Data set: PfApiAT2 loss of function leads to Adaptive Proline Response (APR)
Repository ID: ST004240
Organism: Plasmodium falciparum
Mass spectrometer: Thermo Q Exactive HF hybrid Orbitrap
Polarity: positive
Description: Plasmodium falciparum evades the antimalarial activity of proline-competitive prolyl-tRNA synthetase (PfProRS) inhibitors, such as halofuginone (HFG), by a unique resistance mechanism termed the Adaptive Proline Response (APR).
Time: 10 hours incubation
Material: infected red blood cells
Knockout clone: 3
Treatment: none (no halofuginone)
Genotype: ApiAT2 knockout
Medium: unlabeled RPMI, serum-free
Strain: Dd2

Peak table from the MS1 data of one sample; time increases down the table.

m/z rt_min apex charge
794.788 14.03 5.0e5 -
754.997 14.03 4.4e5 -
658.391 14.03 4.2e5 -
719.286 14.03 3.6e5 -
757.048 14.04 1.5e6 -
796.419 14.04 4.6e5 -
756.691 14.04 3.9e5 -
755.299 14.04 3.1e5 -
798.524 14.04 3.7e5 -
795.576 14.04 3.1e5 -
756.646 14.05 5.5e5 -
658.436 14.05 3.5e5 -
794.946 14.05 3.5e5 -
720.666 14.05 6.2e5 -
755.649 14.05 3.5e5 -
658.610 14.05 9.0e5 -
756.999 14.05 6.6e5 -
754.445 14.05 4.5e5 -
753.745 14.05 3.4e5 1
758.348 14.06 6.4e5 -
758.299 14.06 6.2e5 2
722.380 14.06 5.9e5 -
758.148 14.06 4.7e5 -
754.344 14.06 4.1e5 1
795.522 14.06 3.0e5 -
723.141 14.06 2.9e5 -
719.097 14.06 2.9e5 -
721.667 14.07 4.7e5 -
795.473 14.07 3.7e5 -
757.750 14.07 3.5e5 -
754.398 14.07 3.4e5 -
722.334 14.07 6.8e5 -
688.864 14.07 3.5e5 -
757.799 14.07 3.5e5 -
795.999 14.08 4.4e5 -
755.644 14.08 3.0e5 -
793.996 14.08 2.9e5 -
798.208 14.08 7.3e5 -
758.598 14.08 4.4e5 -
720.856 14.08 4.2e5 -
658.567 14.09 7.3e5 -
798.260 14.09 5.1e5 -
754.946 14.09 4.1e5 -
758.700 14.09 3.4e5 -
687.773 14.09 5.8e5 2
755.248 14.09 5.2e5 -
796.471 14.09 4.5e5 -
794.522 14.09 3.8e5 -
754.198 14.09 2.8e5 -
796.577 14.09 2.8e5 -
794.997 14.10 4.2e5 -
720.762 14.10 3.5e5 -
796.207 14.10 7.5e5 -
687.862 14.10 4.5e5 -
758.447 14.10 4.4e5 -
797.578 14.10 3.7e5 -
718.428 14.10 3.2e5 -
723.237 14.10 3.0e5 -
799.208 14.10 3.0e5 -
756.397 14.10 5.2e5 -
722.284 14.10 4.2e5 -
756.497 14.11 8.9e5 -
756.542 14.11 4.6e5 -
794.571 14.11 3.3e5 -
688.682 14.11 1.0e6 -
756.949 14.11 3.3e5 -
757.900 14.11 3.0e5 -
755.197 14.12 6.2e5 -
756.597 14.12 6.2e5 -
794.212 14.12 4.8e5 -
798.050 14.12 4.5e5 -
799.102 14.12 3.9e5 -
793.315 14.12 3.8e5 -
687.728 14.12 3.7e5 -
754.396 14.12 3.4e5 -
689.728 14.12 3.3e5 -
688.272 14.12 3.6e5 -
722.429 14.12 3.6e5 -
722.191 14.12 3.0e5 -
754.447 14.12 2.9e5 -
794.103 14.13 2.8e5 -
757.847 14.13 3.6e5 -
719.283 14.13 2.8e5 -
794.735 14.14 5.4e5 -
722.047 14.14 2.9e5 -
720.665 14.14 2.9e5 -
74.096 14.15 2.7e6 -
631.376 14.15 3.7e5 -
718.570 14.15 3.1e5 -
722.142 14.15 3.1e5 -
791.360 14.15 3.0e5 -
799.784 14.16 3.2e5 -
798.055 14.16 3.0e5 -
799.156 14.16 2.8e5 -
799.311 14.16 2.8e5 -
658.785 14.16 3.6e5 -
720.523 14.16 3.2e5 -
756.397 14.17 5.1e5 -
799.892 14.18 3.1e5 -
759.944 14.18 3.0e5 1
757.048 14.18 1.3e6 -
758.250 14.18 5.2e5 -
658.697 14.18 4.6e5 -
758.199 14.18 4.1e5 1
798.368 14.18 4.0e5 -
722.190 14.18 3.2e5 -
688.409 14.19 8.1e5 -
798.156 14.19 3.8e5 -
798.421 14.20 3.6e5 -
721.665 14.20 3.0e5 3
756.946 14.20 3.1e5 -
757.148 14.20 1.4e6 1
798.104 14.20 6.2e5 -
758.397 14.20 5.8e5 -
799.365 14.21 2.9e5 -
796.101 14.21 5.0e5 -
722.523 14.21 3.1e5 -
719.856 14.21 3.1e5 -
796.472 14.21 3.0e5 -
717.053 14.21 2.9e5 -
720.473 14.21 2.8e5 -
721.046 14.22 6.0e5 -
722.238 14.22 5.2e5 -
788.808 14.22 2.8e5 -
797.995 14.22 4.0e5 1
758.547 14.22 3.9e5 -
722.381 14.22 3.9e5 -
756.347 14.22 3.9e5 -
756.547 14.24 3.5e5 -
758.499 14.24 3.3e5 -
690.588 14.24 3.0e5 -
759.147 14.25 2.9e5 -
758.596 14.25 3.2e5 -
688.501 14.26 6.2e5 -
796.366 14.27 2.9e5 -
722.334 14.27 5.3e5 -
658.611 14.27 4.3e5 -
688.818 14.27 3.3e5 -
722.095 14.28 3.2e5 -
796.315 14.28 2.9e5 -
130.159 14.29 2.0e6 -
758.299 14.29 3.5e5 -
658.479 14.30 3.4e5 -
758.348 14.30 4.6e5 -
130.159 14.32 2.3e6 -
722.381 14.33 2.8e5 -
688.638 14.34 3.7e5 -
798.418 14.34 2.8e5 -
721.048 14.35 3.3e5 1
688.500 14.35 3.7e5 -
688.545 14.37 5.5e5 -
721.479 14.38 3.2e5 -
721.525 14.38 2.9e5 -
798.262 14.38 2.9e5 -
721.096 14.40 3.1e5 -
721.144 14.41 3.4e5 -
721.428 14.42 3.3e5 -
757.199 14.43 4.4e5 -
797.369 14.46 4.0e5 -
796.895 14.46 3.4e5 -
735.814 14.47 3.8e5 -
735.765 14.47 3.3e5 -
735.718 14.48 2.8e5 -
735.956 14.49 3.7e5 1
721.095 14.49 2.9e5 -
757.451 14.50 2.8e5 -
772.655 14.54 5.3e5 -
735.765 14.54 3.7e5 -
798.366 14.54 3.1e5 -
721.143 14.54 3.1e5 3
796.895 14.54 3.0e5 -
758.397 14.55 2.8e5 -
702.506 14.55 2.8e5 -
797.001 14.55 5.0e5 -
797.209 14.55 4.8e5 -
735.910 14.55 5.3e5 -
772.452 14.56 4.8e5 -
757.250 14.57 4.9e5 -
757.199 14.57 4.4e5 1
772.551 14.57 4.4e5 -
735.958 14.57 3.3e5 -
772.502 14.58 5.2e5 1
735.766 14.59 3.9e5 -
772.403 14.59 3.8e5 -
735.718 14.59 2.9e5 -
772.603 14.60 4.7e5 -
735.862 14.60 4.3e5 -
797.158 14.60 4.6e5 -
772.804 14.60 4.0e5 -
797.107 14.60 3.5e5 1
772.704 14.60 3.0e5 -
721.191 14.63 2.9e5 -
186.212 14.64 2.9e5 -
772.554 14.65 3.9e5 -
757.449 14.66 4.3e5 -
141.958 14.66 1.0e6 -
772.502 14.66 5.1e5 -
735.766 14.66 3.6e5 -
721.239 14.66 3.2e5 -
721.191 14.66 3.0e5 -
757.350 14.68 3.9e5 -
757.301 14.68 3.8e5 1
141.958 14.69 1.1e6 -
797.104 14.69 3.3e5 -
772.453 14.70 4.3e5 -
757.399 14.70 3.5e5 -
797.212 14.70 3.1e5 -
797.157 14.71 3.5e5 -
735.671 14.71 2.8e5 -
797.053 14.71 3.0e5 -
735.716 14.71 3.0e5 -
721.287 14.71 2.9e5 -
796.894 14.71 2.8e5 -
797.001 14.72 3.3e5 -
72.081 14.73 2.8e5 -
721.288 14.74 3.0e5 -
757.499 14.74 2.9e5 -
757.251 14.74 3.4e5 -
186.213 14.75 2.9e5 -
186.213 14.77 3.8e5 -
757.150 14.77 3.3e5 -
757.349 14.77 5.8e5 -
757.249 14.77 4.3e5 -
797.052 14.77 3.3e5 1
797.264 14.78 3.0e5 -
102.128 14.79 8.7e5 -
757.199 14.79 3.3e5 -
102.128 14.81 9.2e5 -
118.086 14.81 6.2e5 -
797.104 14.81 3.0e5 -
757.350 14.82 3.8e5 -
141.958 14.83 1.2e6 -
797.159 14.83 3.7e5 -
216.096 14.83 2.9e5 -
102.128 14.84 8.8e5 -
757.450 14.85 3.2e5 -
757.349 14.89 2.9e5 -
129.139 14.90 9.6e5 -
72.081 14.90 3.8e5 -
721.239 14.91 3.3e5 -
186.213 14.91 3.8e5 -
102.128 14.94 9.1e5 -
72.081 14.94 4.2e5 -
129.139 14.96 9.6e5 -
186.213 14.96 3.7e5 -
102.128 14.96 9.3e5 -
118.086 14.97 7.6e5 -
796.998 14.97 3.3e5 -
141.958 14.97 1.4e6 -
797.105 14.97 4.8e5 -
757.450 14.98 3.1e5 -
102.128 15.00 9.5e5 -
118.065 15.00 6.9e5 -
75.100 15.00 5.7e5 -
796.946 15.00 4.5e5 -
797.315 15.00 3.3e5 -
757.400 15.01 2.9e5 -
72.081 15.01 4.0e5 -
118.065 15.03 6.3e5 -
118.086 15.03 7.8e5 -
186.213 15.04 4.1e5 -
141.958 15.05 1.3e6 1
102.128 15.06 1.0e6 -
72.081 15.06 4.2e5 -
129.139 15.07 1.1e6 -
186.214 15.07 3.9e5 -
124.087 15.07 2.8e5 -
143.997 15.08 3.3e5 -
102.128 15.10 9.4e5 -
721.381 15.10 2.8e5 -
141.958 15.12 1.3e6 -
186.213 15.12 4.1e5 -
129.139 15.12 1.3e6 -
72.081 15.13 4.3e5 -
186.214 15.13 3.7e5 -
102.128 15.13 1.1e6 -
118.065 15.16 7.5e5 -
141.958 15.17 1.3e6 -
131.163 15.17 4.2e5 -
129.139 15.17 1.2e6 -
186.230 15.17 4.8e5 -
186.213 15.17 3.9e5 -
797.052 15.17 3.0e5 -
757.350 15.17 2.8e5 -
757.450 15.18 3.1e5 -
104.107 15.19 3.5e5 -
102.128 15.23 1.0e6 -
757.301 15.24 3.9e5 -
129.139 15.24 1.2e6 -
141.958 15.25 1.3e6 -
72.081 15.25 4.9e5 -
186.228 15.25 4.1e5 -
797.053 15.27 2.9e5 1
186.213 15.28 4.5e5 -
141.958 15.29 1.3e6 1
129.139 15.29 1.3e6 -
797.211 15.32 3.2e5 -
102.128 15.33 9.7e5 -
72.081 15.33 4.3e5 -
114.092 15.33 3.2e5 -
757.249 15.33 3.4e5 -
75.100 15.35 6.6e5 -
129.139 15.35 1.2e6 -
102.128 15.36 1.1e6 -
102.128 15.38 1.1e6 -
186.213 15.38 4.2e5 -
141.958 15.38 1.4e6 -
72.081 15.39 4.6e5 -
129.139 15.39 1.3e6 -
797.105 15.40 3.3e5 -
757.250 15.41 4.2e5 -
186.213 15.42 4.3e5 -
796.945 15.42 3.1e5 -
163.133 15.43 2.1e6 -
141.958 15.43 1.4e6 -
102.128 15.43 1.2e6 -
125.986 15.43 9.7e5 -
797.053 15.45 2.8e5 -
104.107 15.46 1.3e6 1
141.958 15.46 1.4e6 -
118.086 15.47 9.5e5 -
118.065 15.47 6.7e5 -
129.139 15.48 1.2e6 -
129.139 15.50 1.3e6 -
75.100 15.51 6.4e5 -
102.128 15.53 1.1e6 -
129.139 15.55 1.3e6 -
118.065 15.55 7.2e5 -
757.249 15.55 3.0e5 -
129.139 15.56 1.3e6 -
186.213 15.56 4.3e5 -
102.128 15.57 1.0e6 -
125.986 15.58 9.0e5 -
72.081 15.61 5.0e5 -
163.133 15.61 1.8e6 -
102.128 15.61 1.0e6 -
104.107 15.61 3.3e5 -
797.054 15.62 3.0e5 -
125.986 15.64 9.3e5 -
72.081 15.64 6.0e5 -
102.128 15.65 1.1e6 -
118.065 15.70 7.2e5 -
141.958 15.71 1.6e6 -
125.986 15.71 9.6e5 -
186.214 15.71 4.3e5 -
102.128 15.73 1.0e6 -
186.214 15.73 4.4e5 -
72.081 15.74 5.6e5 -
129.139 15.74 1.3e6 -
118.065 15.75 7.2e5 -
797.159 15.75 3.6e5 -
102.128 15.77 1.1e6 -
757.301 15.78 3.2e5 -
102.128 15.79 9.5e5 -
186.213 15.79 4.4e5 -
141.958 15.80 1.5e6 -
102.128 15.81 1.0e6 -
72.081 15.81 4.6e5 -
118.086 15.83 8.7e5 -
129.139 15.85 1.3e6 -
125.986 15.86 8.3e5 1
102.128 15.87 1.1e6 -
202.216 15.88 2.2e6 -
125.986 15.88 9.9e5 1
118.065 15.90 7.7e5 -
186.213 15.91 4.8e5 -
124.087 15.91 3.0e5 -
797.000 15.93 3.0e5 -
118.065 15.96 6.9e5 -
72.081 15.98 5.2e5 -
